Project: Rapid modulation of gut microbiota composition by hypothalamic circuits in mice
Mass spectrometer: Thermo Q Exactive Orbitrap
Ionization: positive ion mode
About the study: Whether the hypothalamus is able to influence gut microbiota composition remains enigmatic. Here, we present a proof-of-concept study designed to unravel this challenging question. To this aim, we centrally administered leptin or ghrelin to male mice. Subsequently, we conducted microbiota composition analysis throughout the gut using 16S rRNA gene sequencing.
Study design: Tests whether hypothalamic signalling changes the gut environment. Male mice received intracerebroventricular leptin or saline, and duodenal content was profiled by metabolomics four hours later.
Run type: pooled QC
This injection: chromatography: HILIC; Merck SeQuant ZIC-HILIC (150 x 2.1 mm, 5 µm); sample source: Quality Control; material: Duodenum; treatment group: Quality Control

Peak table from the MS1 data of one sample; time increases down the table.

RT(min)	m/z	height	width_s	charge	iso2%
14.40	274.2123	8.3e4	26	-	-
14.40	123.0992	7.5e4	38	-	-
14.40	136.0426	5.7e4	48	-	-
14.40	199.1078	5.0e4	51	-	-
14.40	222.1488	4.1e4	51	-	-
14.45	287.1170	1.7e6	13	-	-
14.45	379.7062	4.0e4	13	-	-
14.50	384.7718	3.7e5	19	2	-
14.50	114.0341	2.9e5	67	-	-
14.50	83.0400	2.2e5	45	-	-
14.50	154.0975	8.3e4	57	-	-
14.50	109.0717	4.4e4	32	-	-
14.56	389.1210	8.3e5	25	1	-
14.56	184.0073	6.2e5	19	-	-
14.56	184.0593	3.8e5	10	-	-
14.56	166.0264	3.4e5	16	-	-
14.56	184.0567	3.4e5	10	-	-
14.56	184.0870	2.9e5	16	-	-
14.56	572.1876	2.0e5	19	-	-
14.56	469.6634	1.9e5	19	-	-
14.56	302.5657	1.3e5	19	-	-
14.56	326.1819	1.2e5	26	-	-
14.56	184.0435	1.2e5	13	-	-
14.56	140.0107	1.0e5	16	-	-
14.56	256.8505	9.6e4	16	-	-
14.56	297.5881	9.5e4	16	-	-
14.56	405.0931	8.0e4	16	-	-
14.56	224.0273	7.2e4	16	-	-
14.56	186.0871	4.4e4	35	-	-
14.56	113.1073	3.9e4	32	-	-
14.61	185.0708	1.0e6	19	-	-
14.61	124.9998	7.2e5	19	-	-
14.61	91.7834	1.2e5	16	-	-
14.61	80.9729	9.8e4	13	-	-
14.61	770.8477	6.8e4	19	-	-
14.61	145.9855	5.1e4	73	-	-
14.61	92.0022	4.8e4	32	-	-
14.66	222.0291	7.6e5	22	-	-
14.66	184.1421	3.5e5	22	-	-
14.66	184.0893	2.1e5	19	-	-
14.66	127.0326	1.4e5	212	-	-
14.66	561.1967	1.1e5	16	-	-
14.66	286.5972	6.7e4	13	-	-
14.66	162.0583	4.5e4	73	-	-
14.72	62.0603	1.5e6	70	-	-
14.72	297.1320	9.6e5	22	1	-
14.72	111.0442	5.7e5	13	-	-
14.72	474.2666	1.7e5	16	-	-
14.72	352.2958	1.6e5	92	-	-
14.72	278.1605	1.6e5	16	-	-
14.72	161.1073	1.3e5	61	-	-
14.72	415.1753	1.2e5	13	-	-
14.72	394.0986	1.1e5	19	-	-
14.72	442.2767	7.6e4	19	-	-
14.72	93.0651	7.5e4	25	-	-
14.72	165.1022	7.3e4	215	-	-
14.72	154.0723	6.8e4	57	-	-
14.72	124.0428	5.6e4	99	-	-
14.77	428.2866	6.8e5	13	1	-
14.77	214.6469	2.4e5	16	-	-
14.77	383.2035	1.0e5	16	-	-
14.77	110.0595	8.7e4	19	-	-
14.77	152.0585	7.9e4	38	-	-
14.77	505.2528	7.0e4	16	-	-
14.77	154.0862	6.3e4	212	-	-
14.77	759.5709	6.2e4	29	-	-
14.77	782.5675	5.8e4	99	-	-
14.77	199.1077	5.7e4	74	-	-
14.77	228.1342	5.1e4	392	-	-
14.77	204.1232	5.1e4	35	-	-
14.77	352.1974	4.2e4	16	-	-
14.77	377.2212	4.1e4	13	-	-
14.77	83.0691	4.0e4	29	-	-
14.82	132.0768	1.0e6	19	-	-
14.82	269.1606	9.2e5	16	1	-
14.82	458.2970	7.0e4	16	-	-
14.87	385.2555	1.4e5	54	-	-
14.87	227.6548	1.2e5	22	-	-
14.87	454.3018	8.8e4	16	-	-
14.87	114.0794	4.9e4	26	-	-
14.93	331.2336	1.0e6	13	1	-
14.93	156.0721	9.9e5	29	-	-
14.93	86.0964	9.2e5	38	-	-
14.93	94.0621	8.8e5	13	-	-
14.93	374.2395	8.7e5	13	-	-
14.93	79.9898	8.5e5	93	-	-
14.93	356.1925	6.2e5	13	-	-
14.93	70.0653	5.0e5	29	-	-
14.93	67.0418	5.0e5	190	-	-
14.93	136.0482	4.9e5	19	-	-
14.93	365.2180	4.3e5	16	-	-
14.93	131.0815	3.7e5	22	-	-
14.93	133.0317	3.6e5	29	-	-
14.93	117.0657	2.8e5	16	-	-
14.93	300.6822	2.7e5	13	-	-
14.93	79.0431	2.6e5	16	-	-
14.93	359.2397	2.5e5	19	-	-
14.93	91.0520	2.5e5	22	-	-
14.93	152.0541	2.2e5	29	-	-
14.93	77.0427	1.8e5	26	-	-
14.93	158.1176	1.4e5	32	-	-
14.93	90.0519	1.3e5	38	-	-
14.93	90.0323	1.3e5	13	-	-
14.93	121.0829	1.2e5	38	-	-
14.93	90.0782	1.2e5	19	-	-
14.93	180.0867	1.2e5	32	-	-
14.93	87.0440	1.1e5	16	-	-
14.93	453.2456	1.0e5	13	-	-
14.93	423.2347	7.7e4	19	-	-
14.93	123.0997	7.0e4	55	-	-
14.93	460.2328	6.6e4	19	-	-
14.93	229.1292	5.1e4	29	-	-
14.93	348.3106	5.1e4	115	-	-
14.93	409.3136	4.8e4	51	-	-
14.93	137.1073	4.7e4	22	-	-
14.93	158.0925	4.2e4	67	-	-
14.98	74.0601	1.7e6	77	-	-
14.98	395.2287	5.1e5	13	-	-
14.98	634.3221	2.4e5	13	-	-
14.98	111.0919	1.9e5	16	-	-
14.98	164.0918	1.8e5	32	-	-
14.98	142.0862	9.3e4	64	-	-
14.98	786.5993	8.0e4	102	1	-
14.98	402.2707	7.2e4	35	-	-
14.98	348.0699	6.6e4	55	-	-
14.98	487.0882	6.6e4	19	-	-
14.98	176.1071	6.5e4	29	-	-
14.98	115.0502	5.9e4	32	-	-
14.98	502.4976	5.8e4	116	-	-
15.03	132.0768	1.8e6	29	-	-
15.03	123.0553	1.1e6	38	-	-
15.03	114.0696	6.4e5	58	-	-
15.03	457.2403	2.5e5	16	-	-
15.03	317.6649	1.4e5	16	-	-
15.03	121.0761	8.5e4	61	-	-
15.03	465.1064	6.6e4	22	-	-
15.03	186.0872	5.5e4	19	-	-
15.03	146.0601	4.4e4	51	-	-
15.09	74.0965	1.7e6	137	-	-
15.09	262.0504	6.7e5	13	-	-
15.09	384.7718	5.8e5	16	2	-
15.09	157.0608	4.6e5	22	-	-
15.09	160.0968	4.3e5	70	-	-
15.09	133.0277	3.4e5	13	-	-
15.09	169.0607	3.4e5	42	-	-
15.09	60.0811	3.1e5	601	-	-
15.09	304.0223	3.0e5	19	-	-
15.09	252.9769	1.9e5	13	-	-
15.09	137.9832	1.3e5	16	-	-
15.09	412.1128	1.3e5	16	-	-
15.09	194.0483	1.1e5	16	-	-
15.09	98.0601	9.4e4	196	-	-
15.09	205.1545	9.2e4	16	-	-
15.09	271.0744	6.4e4	26	-	-
15.09	176.1030	6.0e4	55	-	-
15.09	154.9902	5.2e4	61	-	-
15.09	158.9125	4.6e4	22	-	-
15.09	300.2895	4.6e4	71	-	-
15.09	156.0655	4.6e4	42	-	-
15.09	308.0908	4.4e4	71	-	-
15.09	252.1441	4.2e4	32	-	-
15.09	92.0369	4.1e4	122	-	-
15.14	104.0706	1.2e6	38	-	-
15.14	294.1810	1.1e6	16	-	-
15.14	144.9822	1.1e6	199	-	-
15.14	61.0399	3.6e5	122	-	-
15.14	197.1033	3.4e5	13	-	-
15.14	114.0993	2.6e5	48	-	-
15.14	322.2123	2.2e5	16	-	-
15.14	128.0818	2.0e5	221	-	-
15.14	83.0810	1.9e5	48	-	-
15.14	171.0764	1.3e5	83	-	-
15.14	345.2242	1.1e5	13	-	-
15.14	432.2806	1.0e5	48	-	-
15.14	400.2954	1.0e5	125	-	-
15.14	183.9651	9.0e4	26	-	-
15.14	257.9322	7.9e4	13	-	-
15.14	173.1284	7.1e4	51	-	-
15.14	100.0393	4.8e4	109	-	-
15.14	90.0944	4.5e4	32	-	-
15.14	95.0635	4.4e4	42	-	-
15.19	146.0812	1.3e6	22	1	-
15.19	161.0921	4.2e5	13	-	-
15.19	317.2181	3.9e5	13	-	-
15.19	227.1137	3.9e5	32	-	-
15.19	203.1391	3.7e5	16	-	-
15.19	345.2493	3.6e5	13	-	-
15.19	376.2956	3.6e5	131	1	-
15.19	361.2443	3.1e5	13	-	-
15.19	180.1019	2.4e5	13	-	-
15.19	389.2502	2.2e5	16	-	-
15.19	175.1074	2.0e5	13	-	-
15.19	215.1390	1.9e5	13	-	-
15.19	229.1546	1.8e5	13	-	-
15.19	121.0841	1.7e5	48	-	-
15.19	231.1701	1.5e5	13	-	-
15.19	141.0659	1.5e5	29	-	-
15.19	110.0600	1.5e5	270	-	-
15.19	142.9386	1.4e5	29	-	-
15.19	129.1047	1.3e5	29	-	-
15.19	217.1546	1.2e5	22	-	-
15.19	380.3266	9.8e4	125	-	-
15.19	143.1179	9.6e4	103	-	-
15.19	190.1073	9.5e4	16	-	-
15.19	208.1193	9.3e4	35	-	-
15.19	389.2359	9.3e4	19	-	-
15.19	152.0585	8.8e4	39	-	-
15.19	156.1383	8.1e4	663	-	-
15.19	126.0914	6.6e4	138	-	-
15.19	142.1169	6.4e4	221	-	-
15.19	160.1332	6.3e4	148	-	-
15.19	158.0812	6.1e4	48	-	-
15.19	131.1204	6.1e4	126	-	-
15.19	118.0652	5.9e4	77	-	-
15.19	222.1488	5.8e4	55	-	-
15.19	472.2877	5.7e4	22	-	-
15.19	176.1281	5.5e4	32	-	-
15.19	264.1201	5.4e4	16	-	-
15.19	185.0920	5.3e4	350	-	-
15.19	138.0550	5.1e4	58	-	-
15.19	127.0503	4.9e4	55	-	-
15.19	181.0970	4.8e4	35	-	-
15.19	114.0477	4.1e4	39	-	-
15.19	114.0814	4.1e4	32	-	-
15.19	167.0927	4.0e4	32	-	-
15.25	114.0625	7.1e5	83	1	-
15.25	361.1979	4.4e5	13	-	-
15.25	600.3712	1.7e5	13	1	-
15.25	357.2494	1.5e5	38	-	-
15.25	114.0755	1.0e5	234	-	-
15.25	533.3279	7.8e4	22	-	-
15.25	95.0564	4.4e4	145	-	-
15.30	227.1250	1.2e6	87	-	-
15.30	115.0632	1.1e6	116	-	-
15.30	114.0624	6.5e5	129	1	-
15.30	326.1820	6.4e5	16	-	-
15.30	114.0342	2.6e5	19	-	-
15.30	397.2192	1.3e5	16	-	-
15.30	81.0417	1.1e5	38	-	-
15.30	150.0773	7.8e4	93	-	-
15.30	471.2920	5.5e4	16	-	-
15.30	139.9879	5.4e4	74	-	-
15.30	291.0324	4.2e4	39	-	-
15.30	353.2989	4.1e4	55	-	-
15.35	319.1399	1.8e6	13	1	-
15.35	240.1705	1.3e6	13	1	-
15.35	359.2397	2.3e5	26	-	-
15.35	188.1393	2.3e5	23	-	-
15.35	184.1080	1.1e5	19	-	-
15.41	375.2357	1.6e5	16	-	-
15.41	200.1029	7.3e4	90	-	-
15.41	432.2274	7.0e4	13	-	-
15.41	398.2395	6.1e4	16	-	-
15.46	137.0458	1.9e6	16	-	-
15.46	416.2615	2.5e5	13	-	-
15.46	515.3186	5.9e4	29	-	-
15.52	317.2181	9.6e5	13	-	-
15.52	361.2443	4.8e5	13	-	-
15.52	146.6046	1.9e5	13	-	-
15.52	505.2797	1.8e5	13	-	-
15.52	389.2501	1.7e5	16	-	-
15.52	413.2141	1.2e5	10	-	-
15.52	142.0612	1.2e5	141	-	-
15.52	159.1129	9.8e4	16	-	-
15.52	375.2056	6.2e4	39	-	-
15.57	79.9898	6.8e5	13	-	-
15.57	347.2286	3.6e5	16	-	-
15.57	190.0975	3.4e5	16	-	-
15.57	356.1926	2.0e5	13	-	-
15.57	478.7437	1.9e5	13	2	-
15.57	401.1601	1.6e5	13	-	-
15.57	282.1785	6.8e4	13	-	-
15.57	723.8555	4.9e4	16	-	-
15.62	384.7718	1.4e5	23	-	-
15.62	442.2770	1.0e5	13	-	-
15.68	383.2035	2.9e5	19	-	-
15.68	444.2813	6.0e4	64	-	-
15.73	381.2132	7.5e4	13	-	-
15.84	104.0706	1.3e6	32	-	-
15.84	388.2549	5.3e5	16	-	-
15.84	342.1768	2.6e5	13	-	-
15.84	464.2537	2.5e5	13	-	-
15.84	345.2239	2.2e5	29	-	-
15.84	414.2707	2.2e5	16	-	-
15.84	374.2396	1.8e5	19	-	-
15.84	783.4359	1.3e5	13	-	-
15.84	114.0740	1.3e5	26	-	-
15.84	653.3498	1.1e5	13	-	-
15.84	97.0396	7.0e4	791	-	-
15.84	147.0846	5.0e4	65	-	-
15.84	222.1343	4.0e4	52	-	-
15.89	74.0965	1.6e6	29	-	-
15.89	123.0553	1.1e6	36	-	-
15.89	151.0353	7.6e5	42	1	16
15.89	347.2285	6.5e5	13	1	-
15.89	83.0581	3.8e5	58	-	-
15.89	361.2441	3.0e5	13	-	-
15.89	492.2420	2.7e5	23	2	-
15.89	165.0510	1.9e5	52	-	-
15.89	371.2398	1.4e5	16	-	-
15.89	192.0617	1.0e5	23	-	-
15.89	435.2342	9.0e4	19	-	-
15.89	90.9767	7.9e4	45	-	-
15.89	377.1959	7.7e4	13	-	-
15.89	114.0762	7.4e4	42	-	-
15.89	199.9753	7.1e4	45	-	-
15.89	174.1237	7.0e4	90	-	-
15.89	209.9460	6.8e4	48	-	-
15.89	152.0360	6.7e4	55	-	-
15.89	81.0642	5.9e4	106	-	-
15.89	123.9408	4.4e4	32	-	-
15.95	271.1523	1.2e6	16	2	-
15.95	541.2979	5.0e5	16	-	-
15.95	418.2655	4.6e5	13	-	-
15.95	280.6733	1.9e5	13	-	-
15.95	192.0740	1.2e5	19	-	-
16.00	137.0458	1.9e6	36	-	-
16.00	443.2244	6.6e4	19	-	-
16.05	331.2084	1.6e5	13	-	-
16.05	202.1550	6.8e4	97	-	-
16.05	123.0995	5.5e4	36	-	-
16.11	311.1457	6.6e5	13	-	-
16.11	269.1353	3.1e5	13	-	-
16.11	164.0911	3.0e5	19	-	-
16.11	375.2343	2.7e5	16	-	-
16.11	93.0448	2.2e5	19	-	-
16.11	294.2173	2.2e5	13	-	-
16.11	83.0810	1.9e5	68	-	-
16.11	82.0523	1.7e5	19	-	-
16.11	205.1189	1.6e5	13	-	-
16.11	324.1662	1.5e5	19	-	-
16.11	339.1425	1.5e5	16	-	-
16.11	312.1774	1.2e5	42	-	-
16.11	194.0326	9.7e4	13	-	-
16.11	94.0451	5.4e4	29	-	-
16.11	116.0669	4.0e4	55	-	-
16.11	181.0971	3.9e4	32	-	-
16.16	118.0791	1.7e6	16	-	-
16.16	164.0846	9.6e5	16	-	-
16.16	156.0701	7.1e5	13	-	-
16.16	187.0698	4.2e5	19	-	-
16.16	320.1569	2.4e5	13	-	-
16.16	333.1276	2.2e5	13	-	-
16.16	156.0854	1.9e5	13	-	-
16.16	156.0243	1.8e5	13	-	-
16.16	165.0807	1.2e5	13	-	-
16.16	342.1388	1.2e5	13	-	-
16.16	156.0873	1.1e5	13	-	-
16.16	365.0647	9.3e4	13	-	-
16.16	115.0726	6.7e4	93	-	-
16.16	138.0662	6.5e4	55	-	-
16.16	107.0604	4.7e4	65	-	-
16.22	105.0424	1.9e6	19	-	-
16.22	306.1591	6.1e5	13	-	-
16.22	317.2180	4.3e5	13	-	-
16.22	409.2442	3.0e5	16	-	-
16.22	200.0406	2.5e5	23	-	-
16.22	256.0012	1.3e5	19	-	-
16.22	599.8557	1.1e5	13	-	-
16.22	156.0660	1.0e5	13	-	-
16.22	141.0481	4.2e4	71	-	-
16.22	97.0635	4.2e4	119	-	-
16.27	114.0629	5.0e5	35	-	-
16.27	274.2122	4.0e5	13	-	-
16.27	208.1808	1.6e5	13	-	-
16.27	349.1900	1.5e5	13	-	-
16.27	81.0477	1.1e5	29	-	-
16.27	106.0526	9.5e4	129	-	-
16.27	249.1448	9.0e4	16	-	-
16.27	209.0517	8.9e4	26	-	-
16.27	166.0975	7.2e4	100	-	-
16.27	497.2824	7.1e4	29	-	-
16.27	471.2925	6.8e4	23	-	-
16.27	310.3102	4.5e4	84	-	-
16.32	124.0869	4.5e5	19	-	-
16.32	114.0554	9.9e4	77	-	-
16.32	343.2335	9.5e4	19	-	-
16.32	80.0369	5.2e4	202	-	-
16.38	74.0965	1.7e6	32	-	-
16.38	161.1284	6.7e5	16	-	-
16.38	253.1293	3.9e5	13	-	-
16.38	83.0401	1.8e5	71	-	-
16.38	81.0423	1.3e5	138	-	-
16.38	402.2452	6.4e4	19	-	-
16.38	635.5424	5.8e4	87	-	-
16.38	81.0643	4.2e4	35	-	-
16.38	355.3396	4.2e4	42	-	-
16.38	146.0965	4.0e4	42	-	-
16.38	212.1029	4.0e4	35	-	-
16.43	137.0458	1.9e6	39	-	-
16.43	74.0601	1.2e6	84	-	-
16.43	347.2285	4.6e5	16	-	-
16.43	278.1530	2.4e5	19	-	-
16.43	219.0828	9.2e4	16	-	-
16.43	883.4730	8.7e4	13	-	-
16.43	110.0545	4.7e4	77	-	-
16.48	349.2302	1.5e6	13	-	-
16.48	176.1165	1.1e6	13	-	-
16.48	197.1008	9.0e5	16	-	-
16.48	79.9898	8.6e5	61	-	-
